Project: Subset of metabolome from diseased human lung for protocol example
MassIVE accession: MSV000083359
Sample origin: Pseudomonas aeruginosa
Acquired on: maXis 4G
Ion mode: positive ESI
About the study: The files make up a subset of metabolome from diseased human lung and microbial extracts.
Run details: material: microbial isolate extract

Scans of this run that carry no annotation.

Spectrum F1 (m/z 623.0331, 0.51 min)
125.992/131
227.922/75
267.940/97
269.935/203
274.931/109
287.952/153
289.941/153
290.927/94
291.943/98
311.944/115
331.953/128
332.941/83
333.952/85
351.962/287
353.954/127
393.969/323
411.982/147
413.973/270
415.974/164
455.987/293
457.986/153
475.996/263
477.990/478
494.015/87
540.006/748
541.012/75
558.018/335
559.011/97
602.026/77
623.030/999

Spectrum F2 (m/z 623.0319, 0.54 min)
204.972/82
212.919/84
245.939/117
248.980/108
267.940/99
269.937/122
270.983/86
289.947/273
290.927/114
292.921/85
309.957/96
331.954/244
332.934/85
333.942/163
349.968/84
353.957/147
371.970/83
393.971/468
411.979/107
413.975/323
415.973/147
455.989/250
457.986/282
475.994/303
476.997/112
477.990/485
478.990/93
540.006/894
558.016/356
623.032/999

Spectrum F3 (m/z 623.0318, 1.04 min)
125.992/56
204.981/59
245.939/81
247.933/67
267.940/71
269.938/116
287.947/89
289.942/96
290.927/79
291.938/86
311.945/80
329.958/93
331.950/175
333.952/58
336.946/61
349.966/89
351.958/103
353.954/71
373.960/120
393.971/349
411.979/105
413.976/165
415.971/199
416.961/59
455.986/230
456.987/73
457.984/58
475.994/373
477.989/389
478.990/72
494.011/77
540.006/743
541.006/139
558.019/288
559.017/56
623.031/999

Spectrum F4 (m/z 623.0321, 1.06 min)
125.992/62
147.952/53
245.938/56
247.932/49
269.937/62
274.933/101
287.947/71
288.935/70
289.942/129
291.940/103
292.928/50
309.953/117
311.947/117
329.958/51
331.954/195
333.951/61
351.960/123
352.947/73
353.958/61
373.966/77
391.976/86
393.972/315
395.966/68
413.976/210
414.968/48
415.972/130
455.986/227
457.986/78
475.993/341
477.988/336
478.993/54
540.006/893
541.011/107
558.015/330
559.020/76
623.031/999

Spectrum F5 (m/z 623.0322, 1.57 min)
186.962/57
247.932/59
248.980/49
269.937/78
274.933/96
287.948/125
289.941/142
290.925/103
291.937/56
311.950/77
329.957/117
331.954/232
332.939/62
333.948/92
349.967/75
351.962/159
352.945/63
353.957/108
373.962/94
393.971/410
394.973/59
395.965/55
411.983/69
413.977/209
414.966/68
415.972/240
455.987/299
457.984/72
475.993/333
476.990/63
477.986/397
478.986/49
540.006/838
541.011/74
558.016/335
623.032/999

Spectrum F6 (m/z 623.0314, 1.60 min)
125.992/123
168.004/72
186.965/59
245.940/59
247.931/79
267.942/62
269.936/55
274.932/92
287.950/101
289.944/187
290.926/82
291.939/97
309.951/62
311.947/61
331.955/275
333.949/63
349.965/57
351.958/167
353.958/102
393.971/382
395.966/86
413.978/215
414.970/65
415.972/166
416.965/60
455.987/316
457.983/75
475.993/302
477.990/502
493.995/56
495.999/62
540.006/992
541.014/159
558.018/359
559.022/62
623.031/999

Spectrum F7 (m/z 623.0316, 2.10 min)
125.991/93
206.969/80
248.978/84
269.936/77
287.944/90
289.942/189
290.928/76
291.938/109
309.950/83
310.998/106
311.948/80
331.955/235
333.947/162
336.946/68
349.966/76
351.959/165
353.957/88
371.970/72
391.975/70
393.972/361
395.965/113
413.977/321
415.973/154
455.987/299
456.992/78
457.983/112
475.993/385
476.996/79
477.989/481
495.998/69
519.999/67
540.007/834
541.002/111
558.015/412
602.018/66
623.031/999

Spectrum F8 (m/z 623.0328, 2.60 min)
125.992/110
186.964/67
208.966/83
246.920/82
247.929/74
269.941/64
287.947/86
289.945/105
290.928/229
291.941/123
309.950/132
311.947/112
329.958/69
331.953/201
333.950/78
336.954/71
351.960/161
352.947/69
353.956/125
371.967/71
373.965/93
391.973/85
393.970/454
413.976/311
414.968/80
415.972/279
455.988/319
457.983/150
475.996/478
477.990/434
478.987/88
540.008/831
541.008/104
558.016/386
559.017/64
623.032/999

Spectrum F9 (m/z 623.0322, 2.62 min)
208.970/67
245.935/67
247.934/58
269.936/118
270.982/55
274.934/63
288.930/82
289.946/122
290.008/65
290.928/78
291.938/78
292.927/79
311.947/63
329.962/77
331.955/247
333.948/110
349.961/99
351.959/126
353.956/74
373.965/63
391.976/57
393.969/343
395.963/73
396.972/70
413.977/339
415.972/192
455.987/296
457.983/126
475.995/305
477.988/366
478.991/67
540.008/914
541.008/144
558.019/459
559.020/64
623.031/999

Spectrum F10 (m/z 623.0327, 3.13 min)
204.973/55
227.930/69
247.933/84
248.916/56
248.980/52
269.939/84
274.932/95
289.943/132
290.927/97
291.940/91
309.951/105
311.947/98
329.958/109
331.002/52
331.954/162
333.948/71
336.946/63
349.966/103
351.961/190
352.940/81
353.956/159
354.942/60
373.963/88
391.973/85
393.972/392
413.977/237
415.975/184
455.987/359
457.983/64
475.994/287
476.995/62
477.990/316
540.007/928
541.008/128
558.013/420
623.030/999

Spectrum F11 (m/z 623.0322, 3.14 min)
125.992/81
186.961/63
206.969/77
247.930/70
269.939/95
274.933/80
287.950/58
289.944/122
290.927/106
291.940/112
311.946/58
331.955/244
333.950/89
349.968/73
351.960/122
353.954/74
371.966/60
373.964/84
391.976/75
393.972/478
394.973/59
395.963/80
411.981/58
413.976/187
414.975/115
415.973/161
455.989/292
457.979/141
475.991/307
477.990/381
478.997/64
540.006/817
541.006/104
558.018/360
559.019/97
623.032/999

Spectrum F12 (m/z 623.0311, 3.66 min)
125.990/65
186.963/63
204.973/93
248.986/64
269.940/101
274.932/91
287.945/106
289.942/92
290.929/98
291.937/121
309.955/76
329.957/89
331.954/211
333.951/99
349.968/100
351.963/143
352.942/123
354.945/64
371.962/79
373.965/71
393.971/231
395.966/146
413.978/202
414.986/66
415.976/211
416.953/76
455.986/383
457.985/82
475.995/334
477.989/386
478.985/68
540.006/824
541.005/174
558.018/375
559.012/77
623.030/999

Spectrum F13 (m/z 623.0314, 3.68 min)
246.924/70
247.934/107
248.981/75
267.946/61
268.986/60
269.937/132
274.938/90
289.944/86
290.928/82
291.940/96
311.948/125
329.957/79
331.954/291
349.962/74
351.960/205
353.958/72
371.966/61
373.963/88
391.974/96
393.970/332
411.982/69
413.979/190
414.972/66
415.970/253
435.976/66
455.989/285
457.983/166
475.994/365
476.988/65
477.989/449
478.997/137
540.005/852
541.010/147
558.016/489
559.023/100
623.031/999

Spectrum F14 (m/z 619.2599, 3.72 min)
168.000/79
269.936/86
274.931/65
287.948/75
289.942/120
290.927/137
291.938/72
311.955/68
331.955/216
333.946/58
349.963/90
351.960/143
353.960/65
354.935/55
373.962/75
393.971/277
413.973/136
415.974/197
416.960/121
455.990/193
457.985/104
475.993/312
477.991/240
478.981/65
540.004/999
558.018/249
602.024/83

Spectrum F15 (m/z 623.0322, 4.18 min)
125.992/89
204.971/79
212.919/69
267.943/69
269.938/158
274.935/63
287.945/100
289.942/132
290.926/124
291.940/110
309.954/64
310.997/62
311.945/67
329.958/138
331.951/227
349.963/87
351.961/101
353.957/113
373.966/129
393.971/457
394.977/87
395.967/101
411.980/60
413.974/336
415.974/175
455.989/232
457.001/79
457.982/144
475.993/381
477.990/342
540.005/999
541.010/147
558.017/343
559.023/65
621.251/83
623.032/785

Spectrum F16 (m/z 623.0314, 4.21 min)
125.995/67
168.003/80
204.975/106
248.919/65
269.937/177
274.936/76
285.954/84
288.927/66
289.944/157
290.927/150
291.942/88
292.923/94
311.950/66
329.958/71
331.952/165
333.951/66
336.944/77
351.962/133
352.947/70
353.952/110
391.974/67
393.970/327
413.977/309
415.973/199
455.988/387
457.981/170
475.993/393
476.992/65
477.989/437
478.988/85
496.000/67
540.006/884
541.011/98
558.013/326
602.029/69
623.030/999

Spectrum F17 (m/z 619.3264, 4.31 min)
125.993/135
201.107/182
230.113/143
244.162/271
245.934/110
247.996/103
254.931/94
267.942/227
269.938/177
289.941/131
290.007/148
290.926/177
292.919/122
309.951/181
311.944/135
329.960/284
331.955/225
332.938/106
333.949/104
351.963/267
353.956/198
391.238/113
393.971/531
395.966/160
413.975/320
414.958/103
415.972/291
455.985/242
457.985/191
475.994/486
477.988/682
540.006/999
541.007/124
558.016/682
617.300/123
619.326/754

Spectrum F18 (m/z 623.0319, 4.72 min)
186.963/92
227.929/71
247.930/69
267.940/124
268.989/79
269.933/82
274.931/91
287.945/82
289.944/176
290.009/86
290.927/141
291.936/68
309.950/132
311.950/81
329.958/88
331.952/230
349.965/120
351.959/264
352.945/72
353.953/92
354.938/66
371.975/84
391.975/136
393.970/394
395.967/91
413.975/215
415.974/191
455.986/308
457.980/99
475.993/382
477.990/727
478.992/76
540.006/934
541.014/135
558.018/519
623.030/999

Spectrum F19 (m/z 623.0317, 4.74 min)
125.992/80
204.975/64
248.914/60
267.940/54
269.936/115
287.946/121
289.943/91
290.927/87
291.939/67
329.953/72
331.953/204
333.948/82
336.948/65
351.960/150
352.944/70
353.955/133
371.970/65
373.963/97
391.975/93
393.969/311
411.977/72
413.977/207
414.966/80
415.972/287
416.959/64
455.987/285
457.981/163
475.991/234
477.989/390
478.984/59
494.003/76
540.004/809
541.004/67
558.018/362
602.025/60
623.031/999

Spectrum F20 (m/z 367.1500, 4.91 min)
367.150/999

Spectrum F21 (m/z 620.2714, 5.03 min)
125.993/157
186.964/65
206.966/72
248.915/67
269.937/133
274.937/94
287.944/89
289.940/165
290.927/144
291.941/64
308.945/80
309.955/114
311.950/68
312.931/78
329.959/105
331.956/322
333.949/86
336.952/82
349.965/87
351.961/269
352.944/90
353.954/83
360.196/68
393.971/557
411.976/69
413.974/305
414.961/101
415.971/246
455.988/358
457.977/161
475.991/438
477.989/608
495.998/62
540.005/999
541.007/75
558.016/492

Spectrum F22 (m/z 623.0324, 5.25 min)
125.992/72
186.965/52
247.932/68
248.982/65
269.939/83
287.950/81
289.943/73
290.928/83
291.940/67
311.948/72
329.962/67
331.952/154
333.946/78
349.966/55
351.962/175
352.946/111
353.958/95
354.944/56
373.966/101
391.971/67
393.969/250
395.970/70
411.980/57
413.974/247
414.969/55
415.970/161
455.986/377
457.984/115
475.992/199
477.988/373
478.993/94
520.002/72
540.007/896
541.007/121
558.015/289
623.032/999

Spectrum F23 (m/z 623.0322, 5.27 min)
125.991/77
168.001/67
204.972/65
206.970/100
245.941/82
247.930/88
268.987/77
269.938/95
274.931/56
287.945/77
289.944/104
290.927/102
292.932/57
309.956/57
311.949/107
329.959/68
331.955/225
333.948/88
351.962/100
352.943/101
371.965/66
373.964/57
393.970/300
413.978/191
415.974/197
455.988/282
456.993/60
457.985/110
475.994/281
477.990/367
495.995/67
540.004/827
541.004/140
558.019/386
559.010/66
623.031/999

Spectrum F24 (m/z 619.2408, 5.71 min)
213.062/78
241.060/999
247.936/46
248.910/63
269.936/99
270.002/64
281.054/247
287.948/119
289.943/53
290.926/76
291.941/60
301.083/54
309.951/62
311.946/58
323.062/336
331.954/145
351.961/167
352.945/52
353.952/66
391.965/52
393.971/190
394.972/60
413.976/282
415.973/110
455.987/199
457.981/77
475.992/171
477.987/202
540.006/677
558.015/236

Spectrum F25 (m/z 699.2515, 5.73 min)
241.061/151
281.054/760
282.055/180
283.057/53
323.064/999
324.065/273
325.072/72

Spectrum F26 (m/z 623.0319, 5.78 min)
125.991/73
243.943/64
247.931/81
248.922/63
248.979/69
269.936/98
281.053/121
287.947/63
289.945/127
290.928/65
291.940/84
309.954/100
311.946/84
323.062/126
329.957/73
331.954/140
351.961/130
353.956/116
373.964/85
391.971/92
393.972/338
396.953/78
411.985/71
413.976/165
415.973/190
455.988/267
457.986/128
475.994/262
477.988/366
478.985/71
540.006/664
541.004/168
558.015/418
559.021/87
602.023/69
623.031/999

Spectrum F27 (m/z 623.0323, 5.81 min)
245.935/60
247.931/55
267.938/70
268.990/49
269.936/72
271.934/47
274.928/70
281.057/55
287.949/91
289.942/102
290.931/87
291.936/60
292.925/52
309.951/61
310.950/50
323.060/62
329.958/109
331.954/194
351.959/167
352.947/76
353.955/72
354.941/48
371.971/48
373.966/140
391.969/58
393.970/187
413.976/232
415.977/103
455.986/220
457.984/88
475.994/255
477.989/354
540.004/999
541.006/141
558.014/349
623.031/708

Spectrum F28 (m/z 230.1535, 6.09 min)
158.061/58
159.068/417
160.073/119
161.076/42
170.060/48
172.077/154
184.076/264
185.081/215
186.090/83
228.139/398
230.155/999

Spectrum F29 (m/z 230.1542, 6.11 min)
158.059/57
159.068/747
160.037/38
160.073/68
172.077/73
173.081/49
184.076/280
185.081/122
186.090/61
228.139/338
230.154/999

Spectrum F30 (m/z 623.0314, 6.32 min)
204.971/71
232.920/65
243.943/82
245.940/82
267.940/66
274.931/87
287.948/110
288.932/69
289.946/167
290.929/78
309.951/112
329.955/127
331.952/154
333.952/78
336.950/94
351.956/179
353.959/80
371.967/103
373.965/179
391.973/68
393.970/312
395.966/94
411.979/64
413.978/291
415.973/233
455.988/364
457.986/125
475.995/327
477.989/369
478.986/125
495.997/106
540.005/851
541.009/134
558.014/244
559.022/81
623.033/999
